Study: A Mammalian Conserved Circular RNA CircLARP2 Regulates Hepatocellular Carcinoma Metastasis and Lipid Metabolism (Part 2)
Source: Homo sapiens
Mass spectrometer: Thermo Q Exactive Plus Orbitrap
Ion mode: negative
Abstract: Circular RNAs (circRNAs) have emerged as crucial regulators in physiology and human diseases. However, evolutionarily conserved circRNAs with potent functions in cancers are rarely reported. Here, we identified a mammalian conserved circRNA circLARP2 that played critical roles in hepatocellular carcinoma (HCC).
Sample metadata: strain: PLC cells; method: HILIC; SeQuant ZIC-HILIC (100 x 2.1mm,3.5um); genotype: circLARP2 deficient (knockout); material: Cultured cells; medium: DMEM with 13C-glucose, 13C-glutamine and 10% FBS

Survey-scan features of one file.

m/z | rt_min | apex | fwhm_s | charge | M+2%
485.211 | 6.80 | 1.2e6 | 3 | 1 | 12
190.928 | 6.86 | 1.1e6 | 31 | - | -
396.891 | 7.01 | 2.3e6 | 39 | - | -
192.929 | 7.01 | 1.6e6 | 39 | - | -
328.904 | 7.21 | 1.8e6 | 39 | - | -
402.894 | 7.24 | 1.3e6 | 26 | 1 | -
198.931 | 7.25 | 2.4e6 | 39 | - | -
284.878 | 7.25 | 1.6e6 | 26 | - | -
248.960 | 7.39 | 9.9e6 | 39 | - | -
316.948 | 7.39 | 8.1e6 | 39 | - | -
452.923 | 7.39 | 4.3e6 | 38 | - | -
656.885 | 7.39 | 1.4e6 | 37 | 1 | -
334.906 | 7.39 | 1.4e6 | 39 | - | -
238.932 | 7.39 | 1.2e6 | 39 | - | -
520.910 | 7.42 | 3.5e6 | 38 | - | -
588.898 | 7.42 | 2.9e6 | 38 | 1 | -
306.919 | 7.42 | 1.5e6 | 39 | - | -
724.873 | 7.42 | 1.0e6 | 29 | 1 | 8
421.311 | 7.43 | 1.0e6 | 2 | 1 | 5
384.935 | 7.44 | 4.6e6 | 38 | - | -
180.973 | 7.44 | 3.8e6 | 40 | - | -
200.859 | 7.47 | 1.5e6 | 31 | - | -
419.239 | 7.49 | 2.2e6 | 3 | 1 | 9
487.226 | 7.49 | 1.3e6 | 3 | 1 | 9
283.264 | 7.50 | 1.4e7 | 2 | 1 | 7
383.189 | 7.50 | 3.9e6 | 2 | 1 | 8
351.251 | 7.50 | 2.8e6 | 3 | 1 | 7
399.184 | 7.50 | 1.4e6 | 2 | 1 | 9
492.346 | 7.52 | 1.7e6 | 3 | 1 | -
309.280 | 7.52 | 1.3e6 | 2 | 1 | -
311.286 | 7.52 | 9.4e5 | 2 | 1 | 17
328.904 | 7.57 | 1.5e6 | 38 | - | -
181.054 | 7.58 | 1.2e6 | 3 | - | -
396.891 | 7.59 | 2.1e6 | 38 | - | -
192.929 | 7.59 | 1.2e6 | 39 | - | -
312.909 | 7.66 | 9.7e5 | 33 | - | -
200.859 | 7.71 | 1.2e6 | 41 | - | -
222.841 | 7.81 | 1.3e6 | 33 | - | -
374.906 | 7.84 | 1.0e6 | 55 | - | -
238.932 | 7.88 | 1.5e6 | 58 | - | -
198.931 | 7.88 | 2.6e6 | 54 | - | -
284.877 | 7.91 | 1.5e6 | 33 | - | -
510.881 | 7.91 | 9.6e5 | 35 | - | -
538.869 | 7.93 | 9.4e5 | 50 | - | -
334.906 | 7.97 | 1.4e6 | 54 | - | -
470.881 | 7.97 | 9.4e5 | 53 | - | -
442.894 | 7.99 | 9.7e5 | 54 | - | -
306.919 | 8.00 | 1.8e6 | 58 | - | -
402.894 | 8.07 | 1.3e6 | 54 | - | -
337.311 | 8.17 | 1.5e6 | 2 | 1 | 26
131.944 | 8.20 | 1.3e6 | 40 | - | -
248.960 | 8.24 | 1.4e7 | 59 | 1 | 2
316.948 | 8.24 | 1.2e7 | 58 | 1 | 2
130.944 | 8.24 | 1.0e7 | 181 | - | -
384.935 | 8.24 | 6.8e6 | 58 | - | -
452.923 | 8.24 | 6.2e6 | 58 | 1 | -
180.973 | 8.24 | 5.0e6 | 59 | - | -
520.910 | 8.24 | 4.7e6 | 19 | 1 | -
588.898 | 8.24 | 3.8e6 | 18 | 1 | -
656.885 | 8.24 | 1.8e6 | 15 | - | -
116.921 | 8.24 | 1.4e6 | 3 | - | -
724.873 | 8.24 | 1.3e6 | 8 | 1 | -
116.921 | 8.29 | 1.5e6 | 6 | - | -
116.921 | 8.35 | 1.3e6 | 6 | - | -
112.985 | 8.43 | 1.7e7 | 60 | 1 | -
116.921 | 8.48 | 1.3e6 | 4 | - | -
719.535 | 8.59 | 2.4e6 | 2 | 1 | 14
745.551 | 8.62 | 2.4e6 | 3 | 1 | 15
248.960 | 8.71 | 5.1e6 | 7 | 1 | 2
316.948 | 8.71 | 3.4e6 | 7 | - | -
180.973 | 8.71 | 2.1e6 | 7 | 1 | -
384.935 | 8.71 | 1.7e6 | 7 | 1 | 2
452.923 | 8.71 | 1.2e6 | 6 | 1 | 3
365.342 | 8.76 | 2.7e6 | 2 | 1 | 23
339.327 | 8.77 | 1.4e6 | 2 | 1 | 12
248.960 | 8.83 | 1.5e6 | 3 | 1 | 2
733.551 | 8.86 | 1.6e6 | 3 | 1 | 13
554.479 | 8.87 | 1.4e6 | 2 | 1 | 12
765.518 | 8.90 | 9.5e5 | 3 | 1 | 32
580.495 | 8.90 | 2.4e6 | 2 | 1 | 13
762.508 | 8.90 | 1.7e6 | 3 | 1 | -
788.522 | 8.94 | 1.8e6 | 3 | 1 | -
721.501 | 8.95 | 1.2e6 | 3 | 1 | 58
791.533 | 8.95 | 9.3e5 | 3 | 1 | 31
720.497 | 8.96 | 2.6e6 | 3 | - | -
826.561 | 8.96 | 1.4e6 | 3 | 1 | 21
839.604 | 8.96 | 1.3e6 | 3 | 1 | 76
746.513 | 8.96 | 1.2e6 | 3 | 1 | -
837.598 | 8.96 | 9.6e5 | 3 | - | -
829.571 | 8.97 | 1.7e6 | 3 | 1 | 20
738.508 | 8.98 | 1.2e6 | 2 | 1 | 30
100.933 | 8.98 | 3.6e7 | 7 | - | -
181.054 | 8.98 | 1.3e6 | 4 | 1 | 4
102.932 | 8.98 | 1.1e6 | 7 | 1 | -
130.944 | 8.98 | 5.0e6 | 8 | 1 | 3
101.934 | 8.98 | 4.7e6 | 7 | 1 | 1
158.975 | 8.98 | 4.6e6 | 7 | 1 | 3
116.921 | 8.98 | 1.1e6 | 7 | 1 | 5
473.400 | 8.99 | 3.0e6 | 2 | 1 | 5
738.508 | 9.06 | 2.3e6 | 3 | 1 | 25
